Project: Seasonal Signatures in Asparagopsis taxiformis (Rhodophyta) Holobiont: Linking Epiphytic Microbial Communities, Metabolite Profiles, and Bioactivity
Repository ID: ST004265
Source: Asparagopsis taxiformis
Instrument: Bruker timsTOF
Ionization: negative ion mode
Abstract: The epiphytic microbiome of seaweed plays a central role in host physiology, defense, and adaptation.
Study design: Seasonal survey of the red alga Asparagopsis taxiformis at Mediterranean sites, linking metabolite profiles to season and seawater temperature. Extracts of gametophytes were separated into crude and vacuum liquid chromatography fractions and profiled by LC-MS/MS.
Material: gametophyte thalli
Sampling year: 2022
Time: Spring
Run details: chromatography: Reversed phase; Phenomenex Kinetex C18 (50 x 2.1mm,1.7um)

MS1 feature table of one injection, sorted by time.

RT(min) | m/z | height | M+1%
8.63 | 373.0675 | 6.1e3 | -
8.65 | 329.2490 | 7.3e3 | -
8.68 | 325.2387 | 4.4e3 | -
8.70 | 439.3069 | 1.4e4 | 25
8.70 | 467.2320 | 4.8e3 | -
8.72 | 484.3051 | 4.6e3 | -
8.75 | 305.1979 | 7.5e4 | 24
8.75 | 267.2332 | 6.5e4 | 18
8.75 | 352.3225 | 1.7e4 | -
8.75 | 108.9964 | 7.0e3 | -
8.75 | 351.2032 | 4.9e3 | 31
8.77 | 351.2910 | 1.7e4 | 29
8.77 | 412.3435 | 1.6e4 | 27
8.77 | 525.1043 | 9.9e3 | 26
8.80 | 481.3326 | 6.8e3 | -
8.83 | 305.2492 | 4.8e4 | 21
8.83 | 428.3383 | 1.6e4 | 31
8.83 | 350.3067 | 1.6e4 | 25
8.83 | 368.3171 | 5.3e3 | -
8.83 | 534.3033 | 5.1e3 | -
8.83 | 414.3226 | 5.0e3 | -
8.91 | 449.3304 | 7.1e3 | -
8.91 | 345.2650 | 6.2e3 | -
8.91 | 395.3898 | 5.3e3 | -
8.94 | 255.2333 | 5.1e6 | 17
8.94 | 585.5286 | 4.5e4 | 41
8.94 | 323.2210 | 9.5e3 | -
8.94 | 337.2367 | 8.4e3 | -
8.94 | 561.4382 | 7.8e3 | 45
8.94 | 295.2266 | 6.7e3 | -
8.94 | 729.6257 | 5.6e3 | 60
8.94 | 811.4637 | 5.0e3 | -
8.97 | 335.1596 | 6.7e3 | -
8.97 | 337.1577 | 6.6e3 | -
8.97 | 313.1915 | 5.2e3 | -
8.97 | 663.5050 | 5.1e3 | 64
9.00 | 475.3440 | 6.1e3 | -
9.03 | 355.3223 | 9.6e4 | 24
9.09 | 591.2011 | 4.9e4 | 30
9.09 | 477.3587 | 3.3e4 | 32
9.09 | 589.2037 | 2.2e4 | 34
9.09 | 595.1975 | 7.4e3 | 26
9.09 | 462.3597 | 6.9e3 | -
9.13 | 601.2299 | 3.2e4 | 31
9.13 | 615.2457 | 3.2e4 | 33
9.13 | 489.4161 | 2.8e4 | 35
9.13 | 613.2476 | 1.7e4 | 31
9.13 | 599.2317 | 1.6e4 | 31
9.13 | 465.3717 | 1.2e4 | -
9.13 | 429.3952 | 1.1e4 | -
9.13 | 331.2650 | 8.4e3 | -
9.16 | 281.2490 | 1.2e6 | 20
9.16 | 655.4219 | 1.1e5 | 43
9.16 | 555.2247 | 4.9e4 | 30
9.16 | 553.2268 | 2.8e4 | 32
9.16 | 691.3984 | 2.5e4 | 39
9.16 | 611.5437 | 1.3e4 | 53
9.19 | 432.2485 | 1.4e5 | 24
9.19 | 470.2228 | 1.0e5 | 23
9.19 | 492.2697 | 9.5e4 | 27
9.19 | 478.2537 | 7.3e4 | 27
9.19 | 468.2252 | 7.3e4 | 26
9.19 | 295.2645 | 1.4e4 | 24
9.19 | 517.2537 | 1.1e4 | 33
9.19 | 623.3604 | 6.0e3 | -
9.22 | 124.9244 | 1.2e5 | -
9.22 | 126.9222 | 1.1e5 | -
9.22 | 496.3662 | 5.2e3 | -
9.28 | 695.3120 | 4.9e4 | 39
9.28 | 681.2958 | 1.9e4 | -
9.28 | 565.3109 | 1.6e4 | 29
9.28 | 423.3479 | 5.0e3 | -
9.31 | 415.3064 | 7.1e4 | 28
9.31 | 489.4159 | 3.1e4 | 32
9.31 | 543.2643 | 2.7e4 | -
9.31 | 465.3713 | 1.8e4 | 28
9.31 | 429.3948 | 1.8e4 | 28
9.31 | 401.2911 | 1.7e4 | 27
9.31 | 551.2950 | 1.0e4 | 34
9.34 | 307.2645 | 2.2e4 | 20
9.34 | 543.3494 | 9.8e3 | 29
9.34 | 487.4001 | 5.1e3 | 41
9.34 | 553.3751 | 4.9e3 | -
9.38 | 172.9106 | 3.0e4 | -
9.38 | 516.2113 | 9.1e3 | 27
9.38 | 186.9262 | 7.0e3 | -
9.41 | 487.2381 | 3.3e4 | 25
9.41 | 485.2402 | 2.4e4 | 28
9.41 | 509.2848 | 2.2e4 | 30
9.41 | 741.3531 | 1.9e4 | -
9.41 | 497.2669 | 1.6e4 | 27
9.41 | 451.2622 | 1.4e4 | 21
9.41 | 469.3895 | 1.4e4 | 28
9.41 | 727.3382 | 1.2e4 | -
9.41 | 449.2635 | 1.2e4 | 30
9.41 | 496.2729 | 4.9e3 | -
9.41 | 494.3492 | 4.4e3 | -
9.44 | 269.2488 | 5.3e5 | 18
9.44 | 138.9401 | 1.5e5 | 2
9.44 | 443.2422 | 9.0e4 | 30
9.44 | 541.2659 | 2.0e4 | 29
9.44 | 236.9163 | 1.6e4 | -
9.44 | 507.2882 | 1.2e4 | 30
9.44 | 599.5438 | 1.1e4 | 47
9.44 | 505.2895 | 1.1e4 | -
9.44 | 544.2680 | 7.8e3 | -
9.44 | 545.2648 | 7.3e3 | 28
9.44 | 485.3848 | 6.4e3 | 29
9.44 | 565.2166 | 4.8e3 | -
9.44 | 447.2373 | 4.8e3 | 45
9.47 | 407.2656 | 1.3e5 | 29
9.47 | 467.2869 | 4.1e4 | 33
9.47 | 453.2710 | 3.0e4 | 29
9.47 | 672.2932 | 1.4e4 | -
9.47 | 532.3651 | 4.4e3 | -
9.50 | 658.2779 | 1.7e4 | 34
9.50 | 479.3746 | 1.1e4 | -
9.50 | 765.4581 | 7.4e3 | 50
9.50 | 239.0598 | 5.5e3 | -
9.53 | 305.2491 | 1.7e4 | 24
9.53 | 715.4583 | 1.4e4 | 51
9.53 | 673.0891 | 5.0e3 | -
9.60 | 323.2596 | 1.3e4 | 27
9.60 | 541.2518 | 7.2e3 | 36
9.60 | 417.3401 | 5.1e3 | 28
9.60 | 767.4728 | 5.0e3 | 57
9.63 | 219.1393 | 5.1e4 | 16
9.63 | 395.3169 | 2.6e4 | 26
9.63 | 295.1557 | 9.4e3 | -
9.63 | 281.1399 | 9.1e3 | 18
9.63 | 539.2505 | 5.6e3 | -
9.66 | 242.1766 | 3.2e4 | 17
9.66 | 157.1236 | 2.5e4 | 9
9.66 | 747.4476 | 8.5e3 | 46
9.66 | 585.2159 | 7.2e3 | 27
9.69 | 339.3273 | 3.4e5 | 24
9.69 | 295.2646 | 1.3e5 | 20
9.69 | 623.1909 | 1.6e4 | 28
9.69 | 567.3908 | 1.3e4 | 37
9.69 | 587.2144 | 1.3e4 | 30
9.69 | 531.4267 | 9.4e3 | 26
9.69 | 669.6220 | 7.8e3 | 45
9.69 | 621.1924 | 6.6e3 | 24
9.72 | 516.2884 | 1.4e4 | 38
9.72 | 523.3991 | 8.4e3 | 30
9.72 | 223.0286 | 7.6e3 | -
9.72 | 680.3187 | 4.5e3 | 36
9.75 | 686.3090 | 1.4e5 | 31
9.75 | 700.3246 | 8.7e4 | 32
9.75 | 501.2582 | 1.5e4 | 31
9.75 | 640.3034 | 1.1e4 | 31
9.75 | 476.2766 | 7.3e3 | 29
9.75 | 525.2564 | 6.4e3 | -
9.75 | 496.2822 | 6.0e3 | 33
9.75 | 523.2576 | 4.9e3 | -
9.75 | 478.3554 | 4.8e3 | -
9.75 | 489.2770 | 4.5e3 | -
9.79 | 539.2349 | 1.2e4 | 30
9.79 | 369.3015 | 1.0e4 | -
9.79 | 537.2353 | 8.4e3 | 32
9.79 | 547.2652 | 6.6e3 | 33
9.79 | 505.2742 | 5.0e3 | 43
9.79 | 549.2991 | 4.9e3 | -
9.79 | 487.2778 | 4.7e3 | -
9.79 | 547.3014 | 4.4e3 | -
9.82 | 658.2782 | 3.3e4 | 30
9.82 | 672.2935 | 2.2e4 | 32
9.85 | 365.3428 | 3.0e4 | 28
9.85 | 667.4228 | 1.1e4 | -
9.85 | 459.3478 | 7.5e3 | 33
9.85 | 647.2185 | 5.8e3 | -
9.88 | 407.1810 | 1.2e4 | -
9.88 | 409.1788 | 1.2e4 | -
9.88 | 393.1651 | 1.2e4 | -
9.88 | 395.1630 | 1.0e4 | 30
9.88 | 473.2830 | 9.5e3 | -
9.88 | 503.2357 | 6.2e3 | -
9.88 | 501.2369 | 5.4e3 | -
9.88 | 649.2168 | 5.3e3 | 32
9.88 | 511.2636 | 5.0e3 | -
9.88 | 186.9266 | 5.0e3 | -
9.91 | 283.2648 | 2.4e6 | 18
9.91 | 613.5604 | 5.7e4 | 45
9.91 | 417.3226 | 4.5e4 | 26
9.91 | 403.3076 | 1.3e4 | -
9.91 | 637.1899 | 9.4e3 | 31
9.91 | 757.6572 | 9.2e3 | 74
9.91 | 513.2675 | 4.5e3 | -
9.91 | 589.4695 | 4.4e3 | -
9.94 | 639.1876 | 1.2e4 | 28
9.94 | 471.4058 | 5.4e3 | -
9.97 | 521.3917 | 4.9e4 | 28
9.97 | 383.3536 | 2.4e4 | 27
9.97 | 527.2726 | 7.4e3 | 31
9.97 | 441.3740 | 6.3e3 | 36
9.97 | 409.3695 | 6.3e3 | 41
9.97 | 507.3710 | 5.9e3 | 37
9.97 | 525.2745 | 5.8e3 | -
10.00 | 421.3328 | 8.1e3 | 30
10.00 | 479.3745 | 5.3e3 | 35
10.00 | 549.3160 | 4.9e3 | -
10.00 | 551.3150 | 4.6e3 | -
10.04 | 309.2808 | 5.0e4 | 24
10.04 | 445.3692 | 2.6e4 | 32
10.04 | 517.3907 | 9.2e3 | -
10.07 | 687.1049 | 4.5e3 | 38
10.10 | 651.1286 | 4.9e3 | -
10.10 | 649.1305 | 4.6e3 | -
10.13 | 507.4054 | 1.5e4 | -
10.13 | 313.0796 | 5.6e3 | -
10.13 | 478.3559 | 5.5e3 | -
10.16 | 451.2933 | 1.4e4 | 31
10.16 | 503.3746 | 1.3e4 | 33
10.16 | 505.3895 | 1.2e4 | -
10.16 | 405.2866 | 9.5e3 | 32
10.16 | 585.1989 | 9.3e3 | 28
10.16 | 377.2954 | 7.0e3 | -
10.16 | 489.3593 | 7.0e3 | 27
10.16 | 720.2964 | 5.9e3 | -
10.16 | 216.8332 | 5.2e3 | -
10.16 | 634.0762 | 4.8e3 | -
10.16 | 632.0792 | 4.6e3 | -
10.19 | 376.2967 | 2.8e4 | -
10.19 | 485.2671 | 6.7e3 | 39
10.19 | 629.2250 | 5.0e3 | -
10.19 | 839.5894 | 4.6e3 | 46
10.22 | 607.2633 | 3.6e4 | 30
10.22 | 605.2654 | 2.7e4 | 36
10.22 | 629.3099 | 2.1e4 | 30
10.22 | 615.2942 | 2.0e4 | 32
10.22 | 569.2875 | 1.3e4 | 33
10.22 | 569.2053 | 1.0e4 | 28
10.22 | 140.9865 | 9.7e3 | -
10.22 | 605.1812 | 9.4e3 | 31
10.22 | 441.2632 | 7.3e3 | -
10.22 | 615.2100 | 6.0e3 | 33
10.22 | 381.3377 | 5.9e3 | -
10.22 | 567.2057 | 5.4e3 | 26
10.26 | 310.2763 | 2.2e4 | -
10.26 | 465.3080 | 4.4e3 | 39
10.29 | 389.3096 | 2.5e5 | 29
10.29 | 311.2961 | 3.4e4 | -
10.29 | 827.5534 | 7.9e3 | -
10.29 | 395.3168 | 4.8e3 | -
10.32 | 701.3282 | 1.4e4 | -
10.32 | 697.4072 | 5.7e3 | -
10.35 | 529.2855 | 1.4e5 | 28
10.35 | 551.3320 | 1.1e5 | 30
10.35 | 527.2875 | 1.0e5 | 27
10.35 | 537.3162 | 9.7e4 | 29
10.35 | 491.3111 | 6.0e4 | 30
10.35 | 407.3533 | 7.5e3 | -
10.38 | 124.9245 | 1.0e5 | -
10.38 | 375.2939 | 1.0e5 | -
10.38 | 126.9223 | 9.4e4 | -
10.38 | 559.1834 | 7.1e4 | 26
10.38 | 549.1542 | 6.7e4 | 24
10.38 | 513.1777 | 6.6e4 | 23
10.38 | 573.1994 | 5.1e4 | 25
10.38 | 557.1852 | 3.8e4 | 25
10.38 | 511.1797 | 3.3e4 | 28
10.38 | 547.1563 | 2.9e4 | 26
10.38 | 571.2025 | 2.8e4 | 27
10.38 | 112.9857 | 2.2e4 | -
10.38 | 471.4057 | 1.2e4 | -
10.38 | 553.1503 | 9.2e3 | -
10.38 | 535.3015 | 7.8e3 | 35
10.38 | 525.2712 | 6.6e3 | 27
10.38 | 655.4227 | 5.2e3 | 48
10.41 | 531.3047 | 2.8e4 | 35
10.41 | 443.3538 | 8.9e3 | -
10.41 | 478.3545 | 7.2e3 | 46
10.44 | 297.2804 | 7.4e4 | 19
10.44 | 108.9964 | 9.8e3 | -
10.44 | 549.3835 | 6.9e3 | 50
10.44 | 510.4162 | 5.6e3 | -
10.48 | 496.4010 | 5.6e3 | -
10.48 | 155.0019 | 4.7e3 | -
10.51 | 519.3910 | 3.4e5 | 38
10.51 | 668.3183 | 8.7e3 | 34
10.51 | 682.3337 | 6.3e3 | -
10.51 | 785.4346 | 5.5e3 | 55
10.54 | 329.2886 | 1.1e5 | 25
10.54 | 749.4612 | 1.0e4 | 44
10.54 | 787.4319 | 7.3e3 | 41
10.54 | 365.2655 | 5.8e3 | -
10.60 | 607.1953 | 1.4e4 | 30
10.60 | 571.2189 | 1.3e4 | 30
10.60 | 569.2205 | 7.4e3 | 28
10.60 | 729.4359 | 7.2e3 | 42
10.60 | 605.1961 | 5.9e3 | -
10.60 | 575.1701 | 5.5e3 | -
10.60 | 577.1678 | 5.3e3 | -
10.60 | 617.2280 | 5.3e3 | -
10.60 | 539.1930 | 5.2e3 | -
10.60 | 585.1990 | 4.9e3 | -
10.63 | 326.2704 | 1.0e4 | 30
10.63 | 831.6753 | 8.2e3 | -
10.66 | 471.4056 | 6.8e4 | 32
10.66 | 457.3897 | 2.4e4 | 31
10.66 | 447.3607 | 1.0e4 | -
10.66 | 547.4223 | 9.7e3 | -
10.66 | 124.9916 | 8.5e3 | -
10.66 | 411.3841 | 7.9e3 | -
10.70 | 695.4277 | 1.1e4 | 40
10.70 | 503.3745 | 9.8e3 | 32
10.70 | 489.3585 | 6.8e3 | 50
10.70 | 409.3108 | 4.4e3 | -
10.73 | 587.3397 | 2.6e4 | 46
10.73 | 451.3792 | 2.4e4 | 32
10.73 | 571.2954 | 1.2e4 | 36
10.73 | 505.3897 | 1.0e4 | -
10.73 | 595.3413 | 9.2e3 | 32
10.73 | 569.2961 | 9.0e3 | 37
10.73 | 573.1996 | 7.9e3 | -
10.73 | 729.6256 | 7.8e3 | 57
10.73 | 581.3253 | 6.5e3 | -
10.73 | 723.4980 | 6.2e3 | -
10.73 | 590.3392 | 5.3e3 | -
10.73 | 409.3688 | 5.1e3 | -
10.73 | 469.3898 | 5.0e3 | -
10.73 | 561.4381 | 4.6e3 | 41
10.76 | 702.5968 | 2.8e5 | -
10.76 | 172.9107 | 2.9e4 | -
10.76 | 653.4590 | 2.3e4 | 51
10.76 | 563.1696 | 9.3e3 | -
10.76 | 787.6724 | 8.7e3 | -
10.76 | 513.3605 | 8.0e3 | 26
10.76 | 716.6118 | 7.1e3 | -
10.76 | 196.8429 | 6.9e3 | -
10.76 | 565.1675 | 6.5e3 | -
10.76 | 695.3918 | 5.9e3 | -
10.76 | 527.1935 | 5.8e3 | -
10.76 | 587.2141 | 4.9e3 | -
10.79 | 718.3147 | 1.2e6 | 30
10.79 | 704.2991 | 5.9e5 | 32
10.79 | 713.4378 | 6.6e4 | 47
10.79 | 423.0275 | 5.5e4 | 12
10.79 | 704.5972 | 3.4e4 | -
10.79 | 534.3544 | 2.6e4 | -
10.79 | 534.1774 | 2.1e4 | -
10.79 | 536.1745 | 1.4e4 | -
10.79 | 409.0120 | 1.3e4 | -
10.79 | 638.2879 | 5.1e3 | -
10.79 | 198.8399 | 4.4e3 | -
10.82 | 473.3854 | 3.5e5 | 36
10.82 | 677.5497 | 3.1e5 | 49
10.82 | 312.2911 | 3.0e5 | 22
10.82 | 533.4065 | 2.5e5 | 42
10.82 | 694.2705 | 1.8e5 | 30
10.82 | 641.5732 | 1.4e5 | 52
10.82 | 336.3273 | 1.3e5 | 23
10.82 | 617.4826 | 1.2e5 | 51
10.82 | 449.2948 | 6.8e4 | -
10.82 | 396.3483 | 2.3e4 | -
10.82 | 717.4370 | 1.8e4 | 37
10.82 | 365.1645 | 1.7e4 | -
10.82 | 598.2752 | 1.7e4 | 30
10.82 | 623.4530 | 1.4e4 | 44
10.82 | 707.4087 | 1.1e4 | 47
10.82 | 658.2918 | 8.9e3 | 34
10.82 | 699.4222 | 7.0e3 | -
10.82 | 578.2686 | 6.7e3 | 31
10.82 | 372.3046 | 6.0e3 | -
10.82 | 172.9581 | 5.8e3 | -
10.82 | 299.2021 | 5.6e3 | -
10.82 | 721.4992 | 5.6e3 | 52
10.82 | 737.4675 | 5.4e3 | 53
10.82 | 719.5497 | 5.4e3 | 47
10.82 | 232.9249 | 4.9e3 | -
10.82 | 597.3682 | 4.6e3 | 46
10.85 | 593.3741 | 3.0e4 | 46
10.85 | 731.4518 | 2.2e4 | 49
10.85 | 551.3628 | 2.0e4 | 47
10.85 | 569.3290 | 5.3e3 | 41
10.88 | 701.5941 | 5.2e5 | -
10.88 | 509.3620 | 1.6e5 | 37
10.88 | 703.5967 | 1.0e5 | -
10.88 | 533.3523 | 5.8e4 | -
10.88 | 654.3024 | 2.3e4 | 32
10.88 | 484.3058 | 1.4e4 | 27
10.88 | 589.3376 | 1.4e4 | -
10.88 | 535.3524 | 1.1e4 | 37
10.88 | 705.5908 | 9.1e3 | -
10.88 | 611.3299 | 9.0e3 | 53
10.88 | 417.3407 | 8.6e3 | -
10.88 | 669.4113 | 6.4e3 | -
10.92 | 462.3591 | 2.3e5 | 32
10.92 | 529.4628 | 4.5e4 | 39
10.92 | 239.0780 | 4.2e4 | 17
10.92 | 450.2965 | 2.4e4 | -
10.95 | 785.6697 | 2.8e4 | 66
10.95 | 221.0673 | 4.9e3 | -
10.95 | 501.4167 | 4.7e3 | -
10.98 | 677.4495 | 9.2e3 | 66
10.98 | 662.3280 | 8.2e3 | 33
10.98 | 620.4842 | 8.1e3 | 34
10.98 | 648.3115 | 8.1e3 | 33
10.98 | 668.3192 | 6.4e3 | 38
10.98 | 366.1658 | 5.6e3 | -
